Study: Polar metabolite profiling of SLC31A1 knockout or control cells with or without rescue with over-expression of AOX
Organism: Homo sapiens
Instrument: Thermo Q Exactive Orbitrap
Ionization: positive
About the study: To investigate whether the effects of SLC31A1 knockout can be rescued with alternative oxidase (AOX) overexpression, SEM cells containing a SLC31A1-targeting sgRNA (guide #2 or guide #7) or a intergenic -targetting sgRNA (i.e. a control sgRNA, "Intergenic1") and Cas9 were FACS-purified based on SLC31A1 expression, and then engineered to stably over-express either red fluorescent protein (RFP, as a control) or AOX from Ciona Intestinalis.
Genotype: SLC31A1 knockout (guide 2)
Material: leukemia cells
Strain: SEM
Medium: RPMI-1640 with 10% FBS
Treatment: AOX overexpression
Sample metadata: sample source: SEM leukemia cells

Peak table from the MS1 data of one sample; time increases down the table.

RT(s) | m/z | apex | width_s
1070 | 404.885 | 2.9e5 | 25
1070 | 426.866 | 2.8e5 | 25
1070 | 168.953 | 2.6e5 | 13
1070 | 739.309 | 2.4e5 | 19
1070 | 824.760 | 2.3e5 | 25
1070 | 981.733 | 1.9e5 | 22
1070 | 638.793 | 1.7e5 | 20
1070 | 226.905 | 1.5e5 | 19
1070 | 624.326 | 1.1e5 | 9
1070 | 91.420 | 9.7e4 | 9
1070 | 100.752 | 8.9e4 | 9
1070 | 88.978 | 8.3e4 | 13
1072 | 561.825 | 3.7e5 | 22
1072 | 601.846 | 3.3e5 | 20
1072 | 659.774 | 3.3e5 | 20
1072 | 509.849 | 3.2e5 | 23
1072 | 539.847 | 3.0e5 | 22
1072 | 855.756 | 2.9e5 | 19
1072 | 531.832 | 2.6e5 | 23
1072 | 234.821 | 2.4e5 | 23
1072 | 72.758 | 2.2e5 | 19
1072 | 793.759 | 2.0e5 | 18
1072 | 991.755 | 1.9e5 | 22
1072 | 759.313 | 1.9e5 | 12
1072 | 927.283 | 1.8e5 | 16
1072 | 686.324 | 1.7e5 | 15
1072 | 740.811 | 1.6e5 | 23
1072 | 885.288 | 1.5e5 | 26
1072 | 70.753 | 1.4e5 | 10
1072 | 559.852 | 1.4e5 | 10
1072 | 77.204 | 1.3e5 | 18
1072 | 70.315 | 1.3e5 | 22
1072 | 292.908 | 1.2e5 | 38
1072 | 72.757 | 1.1e5 | 18
1072 | 168.887 | 1.0e5 | 29
1073 | 709.778 | 3.6e5 | 19
1073 | 594.803 | 3.1e5 | 15
1073 | 466.885 | 2.5e5 | 13
1073 | 980.762 | 2.0e5 | 13
1073 | 398.839 | 1.9e5 | 20
1073 | 918.263 | 1.8e5 | 22
1073 | 79.647 | 1.6e5 | 23
1073 | 663.844 | 1.5e5 | 9
1073 | 532.832 | 1.5e5 | 22
1073 | 82.089 | 1.4e5 | 19
1073 | 425.286 | 1.3e5 | 18
1075 | 959.751 | 3.5e5 | 23
1075 | 711.751 | 2.8e5 | 18
1075 | 751.766 | 2.5e5 | 22
1075 | 315.936 | 2.4e5 | 25
1075 | 413.265 | 2.3e5 | 22
1075 | 835.753 | 2.1e5 | 22
1075 | 762.758 | 2.1e5 | 19
1075 | 728.317 | 2.1e5 | 18
1075 | 834.282 | 1.9e5 | 26
1075 | 550.870 | 1.8e5 | 26
1075 | 484.895 | 1.7e5 | 37
1075 | 994.698 | 1.7e5 | 29
1075 | 941.711 | 1.7e5 | 13
1075 | 332.868 | 1.6e5 | 26
1075 | 296.926 | 1.6e5 | 25
1075 | 877.740 | 1.6e5 | 20
1075 | 79.646 | 1.0e5 | 18
1076 | 848.711 | 3.4e5 | 20
1076 | 583.809 | 2.5e5 | 22
1076 | 976.660 | 2.5e5 | 22
1076 | 907.271 | 2.4e5 | 23
1076 | 889.739 | 2.4e5 | 26
1076 | 510.850 | 2.2e5 | 25
1076 | 70.315 | 1.9e5 | 22
1076 | 355.928 | 1.8e5 | 18
1076 | 75.200 | 1.8e5 | 19
1076 | 342.895 | 1.7e5 | 22
1076 | 929.256 | 1.6e5 | 15
1076 | 77.643 | 1.5e5 | 20
1076 | 699.763 | 1.5e5 | 9
1076 | 400.902 | 1.3e5 | 15
1076 | 784.772 | 1.3e5 | 10
1076 | 75.199 | 1.0e5 | 26
1076 | 91.420 | 1.0e5 | 16
1076 | 422.871 | 9.6e4 | 21
1076 | 77.641 | 9.1e4 | 25
1077 | 678.763 | 3.2e5 | 20
1077 | 813.769 | 3.2e5 | 12
1077 | 488.868 | 2.8e5 | 22
1077 | 550.839 | 2.7e5 | 16
1077 | 939.745 | 2.4e5 | 18
1077 | 213.110 | 2.3e5 | 26
1077 | 843.294 | 2.0e5 | 16
1077 | 750.294 | 1.9e5 | 18
1077 | 611.864 | 1.9e5 | 22
1077 | 705.832 | 1.9e5 | 9
1077 | 528.851 | 1.6e5 | 22
1077 | 969.271 | 1.5e5 | 7
1077 | 100.752 | 1.3e5 | 7
1077 | 85.219 | 9.2e4 | 26
1079 | 687.795 | 3.7e5 | 18
1079 | 603.819 | 3.6e5 | 22
1079 | 656.799 | 3.5e5 | 23
1079 | 870.694 | 3.1e5 | 18
1079 | 128.940 | 3.0e5 | 19
1079 | 549.870 | 2.9e5 | 25
1079 | 234.902 | 2.7e5 | 28
1079 | 896.280 | 2.5e5 | 13
1079 | 812.299 | 2.5e5 | 13
1079 | 823.289 | 2.5e5 | 20
1079 | 781.296 | 2.4e5 | 20
1079 | 519.838 | 2.2e5 | 23
1079 | 462.877 | 2.1e5 | 28
1079 | 249.965 | 2.1e5 | 28
1079 | 408.868 | 2.1e5 | 22
1079 | 773.749 | 2.1e5 | 25
1079 | 792.287 | 1.8e5 | 12
1079 | 717.325 | 1.8e5 | 13
1079 | 731.749 | 1.6e5 | 9
1079 | 274.886 | 1.5e5 | 10
1079 | 317.915 | 1.4e5 | 23
1079 | 172.153 | 1.4e5 | 126
1079 | 660.776 | 1.2e5 | 23
1079 | 236.933 | 1.2e5 | 20
1080 | 667.790 | 3.4e5 | 18
1080 | 128.969 | 3.2e5 | 19
1080 | 897.751 | 3.1e5 | 22
1080 | 302.904 | 3.1e5 | 16
1080 | 770.305 | 2.6e5 | 28
1080 | 593.805 | 2.4e5 | 25
1080 | 854.286 | 2.4e5 | 25
1080 | 235.011 | 2.1e5 | 25
1080 | 421.900 | 2.0e5 | 22
1080 | 888.733 | 2.0e5 | 23
1080 | 382.903 | 1.9e5 | 25
1080 | 783.771 | 1.9e5 | 22
1080 | 865.277 | 1.9e5 | 12
1080 | 253.931 | 1.8e5 | 31
1080 | 789.814 | 1.5e5 | 18
1080 | 217.104 | 1.4e5 | 7
1080 | 169.004 | 1.1e5 | 31
1080 | 315.905 | 1.1e5 | 15
1080 | 86.974 | 6.9e4 | 10
1082 | 340.864 | 2.7e5 | 23
1082 | 815.742 | 2.4e5 | 23
1082 | 805.756 | 1.9e5 | 15
1082 | 275.033 | 1.8e5 | 26
1082 | 378.878 | 1.2e5 | 19
1083 | 123.055 | 2.8e5 | 13
1083 | 104.992 | 2.4e5 | 26
1083 | 168.953 | 2.4e5 | 13
1083 | 949.259 | 2.0e5 | 16
1083 | 327.007 | 2.0e5 | 532
1083 | 234.824 | 1.6e5 | 10
1083 | 420.317 | 1.5e5 | 12
1085 | 248.931 | 1.8e5 | 25
1085 | 90.091 | 7.0e4 | 124
1086 | 128.967 | 2.2e5 | 31
1086 | 286.928 | 1.9e5 | 34
1086 | 125.071 | 1.6e5 | 123
1086 | 199.181 | 1.2e5 | 117
1086 | 961.723 | 9.6e4 | 13
1086 | 203.223 | 7.1e4 | 13
1088 | 235.014 | 1.8e5 | 9
1088 | 226.905 | 1.0e5 | 10
1088 | 122.096 | 9.1e4 | 27
1088 | 234.077 | 7.7e4 | 13
1088 | 174.076 | 6.0e4 | 114
1088 | 202.180 | 5.8e4 | 10
1089 | 180.964 | 2.7e5 | 27
1089 | 146.081 | 1.4e5 | 123
1089 | 72.081 | 1.3e5 | 21
1089 | 130.159 | 8.1e4 | 18
1091 | 206.943 | 6.4e4 | 12
1092 | 140.972 | 2.3e5 | 112
1092 | 226.936 | 1.3e5 | 13
1092 | 420.331 | 8.7e4 | 55
1092 | 735.803 | 7.9e4 | 10
1092 | 100.112 | 7.8e4 | 113
1092 | 89.107 | 7.7e4 | 25
1094 | 123.055 | 2.6e5 | 10
1094 | 608.776 | 2.1e5 | 13
1094 | 170.096 | 1.2e5 | 126
1094 | 798.743 | 1.2e5 | 12
1094 | 914.758 | 8.3e4 | 9
1094 | 830.776 | 6.9e4 | 9
1094 | 810.768 | 6.5e4 | 13
1094 | 148.060 | 6.4e4 | 15
1094 | 331.208 | 4.6e4 | 19
1095 | 586.819 | 2.8e5 | 15
1095 | 670.801 | 2.7e5 | 15
1095 | 608.802 | 2.4e5 | 15
1095 | 710.816 | 1.5e5 | 10
1095 | 626.835 | 1.1e5 | 12
1095 | 780.706 | 9.1e4 | 9
1095 | 944.722 | 7.1e4 | 6
1095 | 504.812 | 6.1e4 | 10
1095 | 399.249 | 5.6e4 | 36
1095 | 458.874 | 4.8e4 | 13
1095 | 714.734 | 4.4e4 | 10
1095 | 434.333 | 4.2e4 | 10
1097 | 524.820 | 3.1e5 | 13
1097 | 692.778 | 2.3e5 | 15
1097 | 546.803 | 2.1e5 | 13
1097 | 630.781 | 2.1e5 | 18
1097 | 714.762 | 1.8e5 | 16
1097 | 754.776 | 1.8e5 | 10
1097 | 652.763 | 1.7e5 | 13
1097 | 674.740 | 1.6e5 | 13
1097 | 922.746 | 1.4e5 | 12
1097 | 900.763 | 1.3e5 | 10
1097 | 838.758 | 1.2e5 | 13
1097 | 820.728 | 1.1e5 | 10
1097 | 146.931 | 1.1e5 | 6
1097 | 860.741 | 8.6e4 | 7
1097 | 130.050 | 8.4e4 | 119
1098 | 648.818 | 2.9e5 | 16
1098 | 436.840 | 1.4e5 | 12
1098 | 816.781 | 1.2e5 | 12
1098 | 624.746 | 1.2e5 | 14
1098 | 736.745 | 1.1e5 | 13
1098 | 668.738 | 1.1e5 | 14
1098 | 313.143 | 5.5e4 | 111
1098 | 960.697 | 5.2e4 | 6
1098 | 112.039 | 4.9e4 | 21
1098 | 452.321 | 4.7e4 | 107
1098 | 164.930 | 3.4e4 | 11
1098 | 160.097 | 3.3e4 | 41
1100 | 542.858 | 3.7e5 | 16
1100 | 564.836 | 2.9e5 | 13
1100 | 518.786 | 2.7e5 | 17
1100 | 144.921 | 2.5e5 | 9
1100 | 732.799 | 2.1e5 | 18
1100 | 330.876 | 2.0e5 | 16
1100 | 144.932 | 1.9e5 | 22
1100 | 748.767 | 1.1e5 | 24
1100 | 854.732 | 1.1e5 | 11
1100 | 144.973 | 1.0e5 | 15
1100 | 433.330 | 9.7e4 | 113
1100 | 938.719 | 6.9e4 | 9
1100 | 916.736 | 6.4e4 | 14
1100 | 796.683 | 6.2e4 | 20
1100 | 726.789 | 5.7e4 | 18
1100 | 393.289 | 4.9e4 | 104
1100 | 586.756 | 4.1e4 | 8
1100 | 250.051 | 3.7e4 | 37
1100 | 179.064 | 3.6e4 | 32
1100 | 84.044 | 3.2e4 | 94
1101 | 584.756 | 2.9e5 | 12
1101 | 518.812 | 1.8e5 | 18
1101 | 686.770 | 1.7e5 | 17
1101 | 624.772 | 1.7e5 | 12
1101 | 664.792 | 1.6e5 | 21
1101 | 602.794 | 1.5e5 | 12
1101 | 646.755 | 1.3e5 | 14
1101 | 708.753 | 1.3e5 | 14
1101 | 770.751 | 8.4e4 | 18
1101 | 642.809 | 7.3e4 | 21
1101 | 314.890 | 6.5e4 | 14
1101 | 832.754 | 6.1e4 | 18
1101 | 706.690 | 5.8e4 | 15
1101 | 166.097 | 4.8e4 | 72
1101 | 138.091 | 4.7e4 | 107
1101 | 250.905 | 4.7e4 | 8
1101 | 144.916 | 4.5e4 | 17
1101 | 452.814 | 4.4e4 | 23
1101 | 81.045 | 4.1e4 | 91
1101 | 808.709 | 3.7e4 | 40
1101 | 144.946 | 3.3e4 | 9
1103 | 456.811 | 2.7e5 | 20
1103 | 600.731 | 1.7e5 | 26
1103 | 540.795 | 1.5e5 | 17
1103 | 562.774 | 1.4e5 | 15
1103 | 730.737 | 1.2e5 | 17
1103 | 690.715 | 1.1e5 | 11
1103 | 160.894 | 9.3e4 | 12
1103 | 752.716 | 6.3e4 | 21
1103 | 158.165 | 6.1e4 | 107
1103 | 226.910 | 5.5e4 | 20
1103 | 836.697 | 5.1e4 | 12
1103 | 306.883 | 5.0e4 | 24
1103 | 414.845 | 4.1e4 | 20
1103 | 560.827 | 3.8e4 | 14
1103 | 296.131 | 3.4e4 | 104
1103 | 691.753 | 2.6e4 | 12
1104 | 496.830 | 2.5e5 | 20
1104 | 558.828 | 2.1e5 | 21
1104 | 580.811 | 2.1e5 | 17
1104 | 284.876 | 1.4e5 | 20
1104 | 702.745 | 1.2e5 | 23
1104 | 786.727 | 9.4e4 | 23
1104 | 480.791 | 8.7e4 | 17
1104 | 578.749 | 8.5e4 | 26
1104 | 352.844 | 8.0e4 | 20
1104 | 724.728 | 7.7e4 | 26
1104 | 144.937 | 7.0e4 | 20
1104 | 374.891 | 5.6e4 | 21
1104 | 602.729 | 5.5e4 | 17
1104 | 330.863 | 4.7e4 | 23
1104 | 474.847 | 4.5e4 | 17
1104 | 110.060 | 4.3e4 | 8
1104 | 269.099 | 3.8e4 | 8
1104 | 79.990 | 3.6e4 | 20
1104 | 536.759 | 3.3e4 | 28
1104 | 390.865 | 3.3e4 | 8
1104 | 167.107 | 2.9e4 | 101
1104 | 520.811 | 2.9e4 | 17
1104 | 874.656 | 2.7e4 | 11
1106 | 434.829 | 3.0e5 | 18
1106 | 328.865 | 2.7e5 | 23
1106 | 324.829 | 2.0e5 | 20
1106 | 412.846 | 1.7e5 | 23
1106 | 534.761 | 1.4e5 | 26
1106 | 596.786 | 1.2e5 | 23
1106 | 390.800 | 1.1e5 | 21
1106 | 534.786 | 1.1e5 | 20
1106 | 662.730 | 9.2e4 | 27
1106 | 346.849 | 9.1e4 | 15
1106 | 764.744 | 8.5e4 | 20
1106 | 160.908 | 8.2e4 | 12
1106 | 160.181 | 7.9e4 | 114
1106 | 718.720 | 6.9e4 | 21
1106 | 768.689 | 5.7e4 | 21
1106 | 368.818 | 5.0e4 | 18
1106 | 520.785 | 4.4e4 | 15
1106 | 864.698 | 4.2e4 | 15
1106 | 498.829 | 4.1e4 | 20
1106 | 490.822 | 3.4e4 | 14
1107 | 80.954 | 2.5e5 | 27
1107 | 244.884 | 1.7e5 | 23
1107 | 240.886 | 1.6e5 | 23
1107 | 444.769 | 1.3e5 | 20
1107 | 428.820 | 1.1e5 | 17
1107 | 680.762 | 1.1e5 | 23
1107 | 344.839 | 1.1e5 | 20
1107 | 164.898 | 9.3e4 | 18
1107 | 430.793 | 8.9e4 | 23
1107 | 616.701 | 8.8e4 | 20
1107 | 618.764 | 8.8e4 | 24
1107 | 640.746 | 8.3e4 | 27
1107 | 802.701 | 6.5e4 | 12
1107 | 684.708 | 6.0e4 | 29
1107 | 528.778 | 6.0e4 | 18
1107 | 746.712 | 5.8e4 | 32
1107 | 128.994 | 5.5e4 | 14
1107 | 594.723 | 5.1e4 | 17
1107 | 762.680 | 4.9e4 | 24
1107 | 436.826 | 4.2e4 | 17
1107 | 514.803 | 3.9e4 | 17
1107 | 371.314 | 3.8e4 | 104
1107 | 193.144 | 3.5e4 | 95
1107 | 818.675 | 3.5e4 | 18
1107 | 500.869 | 3.5e4 | 34
1107 | 242.884 | 3.2e4 | 15
1109 | 338.805 | 2.1e5 | 17
1109 | 512.804 | 1.4e5 | 20
1109 | 556.766 | 7.5e4 | 24
1109 | 488.760 | 7.4e4 | 18
1109 | 300.811 | 6.6e4 | 15
1109 | 446.767 | 5.7e4 | 18
1109 | 572.740 | 5.3e4 | 18
1109 | 656.721 | 5.3e4 | 21
1109 | 138.919 | 5.2e4 | 26
1109 | 632.675 | 5.0e4 | 14
1109 | 460.744 | 4.4e4 | 14
1109 | 180.872 | 4.2e4 | 11
1109 | 149.071 | 3.8e4 | 66
1109 | 576.801 | 3.7e4 | 15
1109 | 429.238 | 3.4e4 | 29
1109 | 610.692 | 2.8e4 | 11
1109 | 637.741 | 2.7e4 | 14
1109 | 775.733 | 2.6e4 | 21
1110 | 216.868 | 3.6e5 | 18
1110 | 494.767 | 3.2e5 | 24
1110 | 202.892 | 2.7e5 | 21
1110 | 366.820 | 2.4e5 | 18
1110 | 510.741 | 1.7e5 | 18
1110 | 450.803 | 1.7e5 | 18
1110 | 404.776 | 1.7e5 | 18
1110 | 574.803 | 1.5e5 | 18
1110 | 472.785 | 1.4e5 | 23
1110 | 260.858 | 1.2e5 | 15
1110 | 196.938 | 9.0e4 | 41
1110 | 218.866 | 8.2e4 | 20
1110 | 496.766 | 6.3e4 | 23
1110 | 444.794 | 6.2e4 | 14
1110 | 590.777 | 5.4e4 | 17
1110 | 740.703 | 5.1e4 | 21
1110 | 128.143 | 4.9e4 | 110
1110 | 722.665 | 4.6e4 | 17
1110 | 222.917 | 4.4e4 | 38
1110 | 830.692 | 4.4e4 | 29
1110 | 430.819 | 4.1e4 | 14
1110 | 658.783 | 3.6e4 | 18
1110 | 783.722 | 2.4e4 | 17
1112 | 298.813 | 2.8e5 | 15
1112 | 96.928 | 2.3e5 | 20
1112 | 160.896 | 1.0e5 | 20
1112 | 160.895 | 9.6e4 | 17
1112 | 634.739 | 6.8e4 | 17
1112 | 550.736 | 6.7e4 | 23
1112 | 612.756 | 6.4e4 | 18
1112 | 466.777 | 6.4e4 | 12
1112 | 550.761 | 6.0e4 | 14
